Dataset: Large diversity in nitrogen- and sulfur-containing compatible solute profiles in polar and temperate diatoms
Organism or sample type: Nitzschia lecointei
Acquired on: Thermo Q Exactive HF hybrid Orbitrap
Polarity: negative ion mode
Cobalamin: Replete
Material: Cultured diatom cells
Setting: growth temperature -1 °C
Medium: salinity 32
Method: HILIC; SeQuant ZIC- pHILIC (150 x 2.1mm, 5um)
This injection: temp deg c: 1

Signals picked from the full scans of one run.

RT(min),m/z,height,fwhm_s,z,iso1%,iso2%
10.76,165.019,6.3e6,13,1,9,-
10.76,172.957,3.4e6,18,-,-,-
10.76,154.947,1.6e6,18,-,-,-
10.76,65.013,7.3e5,5,-,-,-
10.77,83.024,1.7e6,6,-,-,-
10.77,91.029,1.0e6,6,-,-,-
10.77,145.051,8.9e5,4,-,-,-
10.79,212.075,4.0e7,717,1,10,1
10.79,80.964,7.5e5,115,-,-,-
10.80,241.012,1.7e6,9,1,8,-
10.83,60.982,8.9e5,5,-,-,-
10.86,61.987,3.5e6,14,-,-,-
10.92,155.058,1.4e6,19,-,-,-
10.97,145.051,7.4e5,5,-,-,-
10.99,60.983,1.1e6,11,-,-,-
11.02,60.983,1.2e6,10,-,-,-
11.04,61.987,3.7e6,9,-,-,-
11.05,88.039,1.0e6,12,-,-,-
11.11,131.045,1.0e6,4,-,-,-
11.19,61.001,1.0e6,6,-,-,-
11.22,107.035,2.2e6,4,-,-,-
11.24,61.987,3.3e6,7,-,-,-
11.24,131.045,1.5e6,13,-,-,-
11.24,127.050,1.0e6,6,-,-,-
11.28,145.061,1.5e7,16,1,5,-
11.30,60.983,1.2e6,15,-,-,-
11.34,60.983,1.2e6,19,-,-,-
11.36,241.012,7.4e5,11,-,-,-
11.41,61.001,1.2e6,43,-,-,-
11.42,188.056,1.7e6,10,-,-,-
11.44,61.002,9.1e5,8,-,-,-
11.46,106.040,5.7e6,4,-,-,-
11.46,132.056,1.3e6,4,-,-,-
11.46,145.051,7.8e5,5,-,-,-
11.54,319.100,1.1e6,12,-,-,-
11.55,104.034,1.6e6,5,-,-,-
11.55,78.958,1.4e6,12,-,-,-
11.57,60.983,1.2e6,10,-,-,-
11.58,171.006,1.6e7,12,1,3,1
11.58,197.022,4.0e6,12,1,5,-
11.60,318.096,1.1e7,12,-,-,-
11.60,256.096,4.6e6,12,-,-,-
11.60,351.041,1.4e6,16,-,-,-
11.60,346.056,1.3e6,17,-,-,-
11.60,61.002,1.0e6,4,-,-,-
11.61,102.055,2.3e6,4,-,-,-
11.67,60.984,1.2e6,4,-,-,-
11.67,61.004,1.1e6,4,-,-,-
11.67,60.981,9.4e5,7,-,-,-
11.67,403.149,9.2e5,10,-,-,-
11.67,65.013,8.3e5,4,-,-,-
11.69,106.040,5.9e6,13,-,-,-
11.69,107.035,1.8e6,16,-,-,-
11.69,109.040,1.4e6,13,-,-,-
11.69,83.024,1.3e6,13,-,-,-
11.73,128.034,8.3e6,13,-,-,-
11.75,146.045,5.3e7,13,1,6,-
11.75,317.055,1.1e7,11,1,11,4
11.76,102.055,7.0e6,13,1,6,-
11.79,60.983,1.3e6,12,-,-,-
11.82,61.000,1.3e6,20,-,-,-
11.82,329.031,1.1e6,13,1,12,-
11.85,145.051,1.1e6,4,-,-,-
11.85,65.013,8.7e5,4,-,-,-
11.85,61.001,8.0e5,4,-,-,-
11.90,61.115,8.3e5,7,-,-,-
11.90,60.869,7.6e5,6,-,-,-
11.91,214.048,3.8e6,12,1,6,-
11.93,242.080,2.1e6,12,1,10,-
11.94,88.039,2.3e6,13,-,-,-
11.96,60.983,1.2e6,8,-,-,-
11.97,132.029,2.1e7,14,1,4,-
11.99,61.987,2.8e6,15,-,-,-
12.05,60.983,1.1e6,12,-,-,-
12.07,117.018,2.2e6,5,1,6,-
12.08,147.029,7.8e5,17,-,-,-
12.10,167.997,2.1e6,11,1,5,5
12.10,171.015,1.6e6,11,-,-,-
12.11,121.043,7.5e6,10,1,5,-
12.11,145.013,3.1e6,11,1,7,-
12.11,132.056,1.3e6,9,-,-,-
12.11,145.051,7.5e5,5,-,-,-
12.13,101.023,1.2e6,13,1,13,-
12.19,106.040,8.2e6,4,-,-,-
12.19,109.040,2.5e6,4,-,-,-
12.19,83.024,2.1e6,4,-,-,-
12.19,65.013,1.3e6,4,-,-,-
12.19,91.029,1.3e6,12,-,-,-
12.19,145.051,1.3e6,4,-,-,-
12.19,92.024,1.0e6,4,-,-,-
12.19,68.013,9.5e5,4,-,-,-
12.21,61.987,2.9e6,7,-,-,-
12.24,193.071,7.0e6,13,1,8,-
12.24,175.061,8.6e5,12,-,-,-
12.25,61.000,1.2e6,34,-,-,-
12.27,65.013,1.3e6,4,-,-,-
12.29,60.983,1.2e6,20,-,-,-
12.32,61.001,1.1e6,4,-,-,-
12.35,61.115,7.4e5,12,-,-,-
12.37,323.029,9.8e5,14,1,11,-
12.40,60.983,1.1e6,8,-,-,-
12.46,61.987,2.7e6,11,-,-,-
12.46,165.019,2.2e6,11,1,10,-
12.50,145.051,9.2e5,10,-,-,-
12.51,65.013,1.2e6,4,-,-,-
12.61,61.000,1.2e6,35,-,-,-
12.62,61.987,2.9e6,6,-,-,-
12.64,74.993,1.4e6,179,-,-,-
12.64,60.983,1.2e6,16,-,-,-
12.66,106.040,8.5e6,14,1,5,-
12.66,65.013,1.3e6,4,-,-,-
12.66,90.970,1.2e6,175,-,-,-
12.66,68.013,7.3e5,5,-,-,-
12.69,133.013,2.4e6,14,1,6,-
12.74,61.987,2.4e6,5,-,-,-
12.74,60.008,1.5e6,218,-,-,-
12.75,60.983,1.3e6,14,-,-,-
12.83,61.987,2.7e6,18,-,-,-
12.86,333.060,9.5e5,9,-,-,-
12.88,65.013,8.6e5,9,-,-,-
12.88,92.024,7.3e5,10,-,-,-
12.93,415.146,9.3e6,12,1,17,5
12.93,106.040,7.6e6,7,1,7,-
12.93,107.035,2.8e6,6,-,-,-
12.93,94.979,2.6e6,6,-,-,-
12.93,132.056,1.8e6,6,-,-,-
12.93,145.051,1.2e6,6,-,-,-
12.93,91.029,1.2e6,7,-,-,-
12.93,131.035,8.2e5,5,-,-,-
12.93,120.056,7.7e5,5,-,-,-
12.93,148.051,7.3e5,6,-,-,-
12.96,60.983,1.2e6,10,-,-,-
12.99,478.142,9.0e5,14,1,22,-
13.06,94.979,2.6e6,15,-,-,-
13.11,61.987,2.3e6,5,-,-,-
13.14,106.040,1.2e7,4,1,6,-
13.14,107.035,4.1e6,4,-,-,-
13.14,83.024,3.6e6,4,-,-,-
13.14,109.040,3.6e6,4,-,-,-
13.14,65.013,3.3e6,4,-,-,-
13.14,91.029,2.2e6,4,-,-,-
13.14,132.056,2.1e6,4,-,-,-
13.14,145.051,1.7e6,4,-,-,-
13.14,136.051,1.5e6,4,-,-,-
13.14,68.013,1.4e6,4,-,-,-
13.14,92.024,1.4e6,4,-,-,-
13.14,66.009,1.3e6,4,-,-,-
13.14,82.029,1.2e6,4,-,-,-
13.14,82.040,1.2e6,4,-,-,-
13.14,148.051,1.1e6,4,-,-,-
13.14,131.035,1.1e6,4,-,-,-
13.14,134.035,1.1e6,4,-,-,-
13.14,120.056,1.1e6,4,-,-,-
13.14,122.035,9.8e5,4,-,-,-
13.14,81.045,9.7e5,4,-,-,-
13.14,163.062,9.2e5,6,-,-,-
13.14,105.045,9.1e5,4,-,-,-
13.14,171.067,8.3e5,4,-,-,-
13.14,123.055,8.0e5,4,-,-,-
13.14,121.051,7.9e5,4,-,-,-
13.14,107.024,7.9e5,4,-,-,-
13.14,133.051,7.9e5,4,-,-,-
13.14,65.997,7.8e5,3,-,-,-
13.14,159.067,7.7e5,4,-,-,-
13.14,150.066,7.5e5,4,-,-,-
13.14,157.051,7.3e5,4,-,-,-
13.16,171.991,1.0e6,9,-,-,-
13.19,60.983,1.2e6,15,-,-,-
13.26,301.163,4.1e7,13,1,12,1
13.26,603.334,7.7e5,8,1,33,-
13.34,60.983,1.3e6,24,-,-,-
13.41,95.983,9.3e5,4,-,-,-
13.54,140.976,1.0e7,8,-,-,-
13.54,95.983,6.3e6,8,-,-,-
13.54,65.013,1.5e6,5,-,-,-
13.54,275.089,9.9e5,9,1,15,-
13.54,145.051,9.0e5,4,-,-,-
13.55,132.056,1.6e6,4,-,-,-
13.55,105.045,8.3e5,4,-,-,-
13.55,97.958,8.2e5,9,-,-,-
13.55,131.035,8.1e5,8,-,-,-
13.55,130.040,7.5e5,4,-,-,-
13.60,60.983,1.1e6,6,-,-,-
13.62,107.035,2.9e6,4,-,-,-
13.65,216.897,1.5e6,23,-,-,-
13.65,96.713,1.2e6,6,-,-,-
13.66,97.205,1.5e6,14,-,-,-
13.66,60.869,8.0e5,12,-,-,-
13.71,96.959,1.4e9,16,1,0,5
13.71,97.958,1.1e7,16,-,-,-
13.71,106.040,5.8e6,4,-,-,-
13.71,195.927,3.5e6,16,-,-,-
13.71,176.997,1.3e6,8,-,-,-
13.73,194.927,2.2e8,16,1,0,9
13.73,314.865,5.3e6,16,1,15,25
13.73,216.909,3.5e6,20,-,-,-
13.73,61.001,1.4e6,34,-,-,-
13.73,292.895,1.1e6,11,-,-,-
13.74,79.956,6.5e6,16,-,-,-
13.74,176.916,2.3e6,15,-,-,-
13.74,97.010,8.5e5,10,-,-,-
13.74,174.937,8.3e5,24,-,-,-
13.76,96.941,2.0e6,6,-,-,-
13.76,330.842,1.8e6,15,-,-,-
13.76,96.909,1.6e6,14,-,-,-
13.76,60.983,1.3e6,11,-,-,-
13.76,60.967,1.0e6,17,-,-,-
13.80,96.977,1.7e6,16,-,-,-
13.80,61.115,9.0e5,21,-,-,-
13.83,106.040,5.0e6,8,-,-,-
13.83,96.942,1.2e6,5,-,-,-
13.88,60.992,6.8e8,717,1,2,-
13.88,136.939,1.7e6,28,-,-,-
13.93,118.941,1.1e6,31,-,-,-
13.94,88.987,3.8e6,18,-,-,-
13.94,60.983,1.2e6,24,-,-,-
13.96,62.996,7.5e6,717,-,-,-
13.98,107.035,1.7e6,7,-,-,-
14.11,60.983,1.2e6,6,-,-,-
14.14,191.019,4.3e6,11,1,7,-
14.27,61.001,1.2e6,8,-,-,-
14.30,61.987,2.2e6,58,-,-,-
14.30,136.051,8.9e5,19,-,-,-
14.31,132.056,1.5e6,15,-,-,-
14.31,68.013,1.1e6,12,-,-,-
14.34,61.000,1.2e6,9,-,-,-
14.36,116.928,9.0e5,22,-,-,-
14.41,60.983,1.1e6,13,-,-,-
14.42,107.035,3.3e6,23,-,-,-
14.42,65.013,1.7e6,4,-,-,-
14.42,92.024,1.1e6,12,-,-,-
14.42,131.035,8.6e5,28,-,-,-
14.42,66.009,8.4e5,9,-,-,-
14.47,60.983,1.2e6,5,-,-,-
14.54,106.040,9.8e6,27,1,5,2
14.54,109.040,2.2e6,8,1,7,-
14.54,94.980,2.2e6,18,-,-,-
14.54,83.024,2.0e6,8,-,-,-
14.54,132.056,2.0e6,11,1,10,-
14.54,91.029,1.4e6,9,-,-,-
14.54,145.051,1.4e6,6,-,-,-
14.54,148.051,1.0e6,6,-,-,-
14.54,120.056,8.4e5,26,-,-,-
14.58,65.013,7.5e5,7,-,-,-
14.66,65.013,1.2e6,4,-,-,-
14.68,106.040,8.3e6,5,-,-,-
14.68,107.035,3.2e6,5,-,-,-
14.68,145.051,1.2e6,4,-,-,-
14.68,118.040,8.9e5,4,-,-,-
14.68,131.035,8.0e5,5,-,-,-
14.68,120.056,8.0e5,5,-,-,-
14.68,105.045,7.6e5,9,-,-,-
14.69,60.983,1.2e6,7,-,-,-
14.77,109.040,2.7e6,4,-,-,-
14.77,83.024,2.4e6,4,-,-,-
14.77,92.024,9.9e5,4,-,-,-
14.77,136.051,7.4e5,4,-,-,-
14.82,94.980,1.9e6,27,-,-,-
14.82,60.983,1.3e6,10,-,-,-
14.88,61.002,9.4e5,4,-,-,-
14.90,60.983,1.1e6,17,-,-,-
14.96,65.013,8.2e5,5,-,-,-
14.99,61.987,2.1e6,20,-,-,-
15.06,106.040,7.6e6,15,-,-,-
15.06,60.983,1.2e6,9,-,-,-
15.10,61.115,8.0e5,18,-,-,-
15.10,60.869,7.8e5,9,-,-,-
15.14,61.000,1.3e6,40,-,-,-
15.19,60.983,1.2e6,10,-,-,-
15.20,61.987,2.1e6,95,-,-,-
15.25,60.008,2.0e6,504,-,-,-
15.33,116.927,1.1e6,71,-,-,-
15.36,60.983,1.2e6,18,-,-,-
15.50,120.056,8.1e5,11,-,-,-
15.56,106.040,9.3e6,11,1,6,-
15.56,107.035,3.3e6,12,-,-,-
15.56,109.040,2.5e6,13,1,8,-
15.56,91.029,1.6e6,10,-,-,-
15.56,65.013,1.3e6,5,-,-,-
15.56,68.013,1.1e6,5,-,-,-
15.56,148.051,8.3e5,10,-,-,-
15.56,136.051,8.2e5,10,-,-,-
15.56,163.062,7.8e5,10,-,-,-
15.56,82.029,7.6e5,9,-,-,-
15.56,81.045,7.3e5,13,-,-,-
15.58,132.056,1.7e6,13,-,-,-
15.58,145.051,1.4e6,10,-,-,-
15.58,122.035,9.4e5,8,-,-,-
15.58,92.024,9.2e5,9,-,-,-
15.58,66.009,8.4e5,8,-,-,-
15.58,61.115,7.8e5,9,-,-,-
15.58,134.035,7.6e5,10,-,-,-
15.61,165.019,9.7e5,11,-,-,-
15.63,209.009,1.6e6,12,1,12,-
15.63,61.001,1.3e6,32,-,-,-
15.70,60.983,1.2e6,7,-,-,-
15.73,106.040,1.0e7,15,-,-,-
15.73,107.035,3.9e6,15,-,-,-
15.73,109.040,2.7e6,8,-,-,-
15.73,83.024,2.6e6,8,-,-,-
15.73,145.051,1.6e6,9,-,-,-
15.73,91.029,1.5e6,5,-,-,-
15.73,65.013,1.5e6,4,-,-,-
15.73,68.013,1.1e6,8,-,-,-
15.73,92.024,9.8e5,8,-,-,-
15.73,66.009,9.6e5,5,-,-,-
15.73,148.051,9.2e5,4,-,-,-
15.73,136.051,9.1e5,9,-,-,-
15.73,122.035,8.8e5,4,-,-,-
15.73,105.045,7.5e5,17,-,-,-
15.73,121.051,7.5e5,21,-,-,-
15.73,131.035,7.3e5,4,-,-,-
15.77,60.869,7.6e5,16,-,-,-
15.77,61.115,7.4e5,21,-,-,-
15.84,60.983,1.2e6,12,-,-,-
15.92,132.056,2.0e6,16,1,6,-
15.92,91.029,1.8e6,6,-,-,-
15.92,65.013,1.3e6,4,-,-,-
15.92,68.013,1.3e6,5,-,-,-
15.92,82.029,1.2e6,4,-,-,-
15.92,66.009,9.4e5,5,-,-,-
15.92,163.062,9.4e5,10,-,-,-
15.92,120.056,8.3e5,14,-,-,-
15.92,134.035,7.9e5,15,-,-,-
15.92,65.997,7.6e5,6,-,-,-
15.97,60.983,1.2e6,23,-,-,-
16.03,60.983,9.9e5,5,-,-,-
16.05,90.970,1.5e6,134,-,-,-
16.06,106.040,3.3e6,5,-,-,-
16.09,96.959,2.4e6,37,-,-,-
16.13,106.040,4.9e6,4,-,-,-
16.17,214.071,1.8e6,716,-,-,-
16.19,60.983,1.2e6,8,-,-,-
16.20,94.980,1.6e6,37,-,-,-
16.24,109.040,2.4e6,12,1,5,-
16.24,145.051,1.4e6,8,1,8,-
16.24,68.013,1.1e6,5,-,-,-
16.24,148.051,1.0e6,7,-,-,-
16.24,92.024,1.0e6,7,-,-,-
16.24,136.051,8.4e5,36,-,-,-
16.24,66.009,8.2e5,7,-,-,-
16.28,61.001,1.2e6,45,-,-,-
16.30,90.970,1.3e6,6,-,-,-
16.31,61.001,1.0e6,10,-,-,-
16.35,65.013,1.3e6,4,-,-,-
16.38,90.970,1.4e6,7,-,-,-
16.39,106.040,1.0e7,23,-,-,-
16.39,132.056,2.2e6,7,-,-,-
16.39,105.045,1.2e6,4,-,-,-
16.39,60.983,1.1e6,11,-,-,-
16.39,131.035,1.1e6,4,-,-,-
16.39,118.040,9.4e5,4,-,-,-
16.39,134.035,8.7e5,10,-,-,-
16.39,130.040,8.5e5,8,-,-,-
16.39,157.051,7.5e5,4,-,-,-
16.45,109.040,2.5e6,14,-,-,-
16.47,60.983,1.2e6,22,-,-,-
16.55,61.001,1.3e6,16,-,-,-
16.83,61.996,9.5e5,715,-,-,-
16.85,61.000,1.1e6,20,-,-,-
16.96,60.983,1.2e6,13,-,-,-
17.02,60.983,1.2e6,10,-,-,-
17.05,61.001,1.2e6,30,-,-,-
17.16,60.983,1.3e6,16,-,-,-
17.24,61.115,7.5e5,10,-,-,-
17.62,74.993,1.8e6,220,-,-,-
17.62,61.001,1.3e6,18,-,-,-
17.64,61.115,7.3e5,29,-,-,-
17.67,92.024,7.5e5,11,-,-,-
17.70,60.983,1.2e6,8,-,-,-
17.76,61.001,1.3e6,10,-,-,-
17.81,60.983,1.2e6,12,-,-,-
17.94,74.993,1.8e6,33,-,-,-
18.05,90.970,1.6e6,104,-,-,-
18.05,60.983,1.0e6,13,-,-,-
18.22,90.970,1.6e6,31,-,-,-
18.24,60.870,7.4e5,6,-,-,-
18.25,60.983,1.1e6,10,-,-,-
18.27,107.035,2.8e6,6,1,4,-
18.27,68.013,1.3e6,5,-,-,-
18.27,82.029,9.3e5,5,-,-,-
18.29,83.024,3.3e6,5,-,-,-
18.29,109.040,3.1e6,5,-,-,-
18.29,65.013,1.7e6,4,-,-,-
18.29,91.029,1.6e6,5,-,-,-
18.29,122.035,1.1e6,5,-,-,-
18.29,148.051,9.2e5,5,-,-,-
18.29,66.009,7.9e5,9,-,-,-
18.33,60.983,1.2e6,15,-,-,-
18.43,107.036,2.2e6,8,-,-,-
18.43,60.983,1.1e6,12,-,-,-
18.46,61.115,7.7e5,13,-,-,-
18.52,96.959,1.5e6,8,-,-,-
18.57,60.983,9.8e5,8,-,-,-
18.60,107.035,3.0e6,35,1,3,-
18.61,96.959,1.4e6,11,-,-,-
18.72,131.082,1.5e6,12,1,7,-
18.72,61.001,1.3e6,36,-,-,-
18.75,173.104,5.4e6,31,-,-,-
18.89,61.001,8.7e5,9,-,-,-
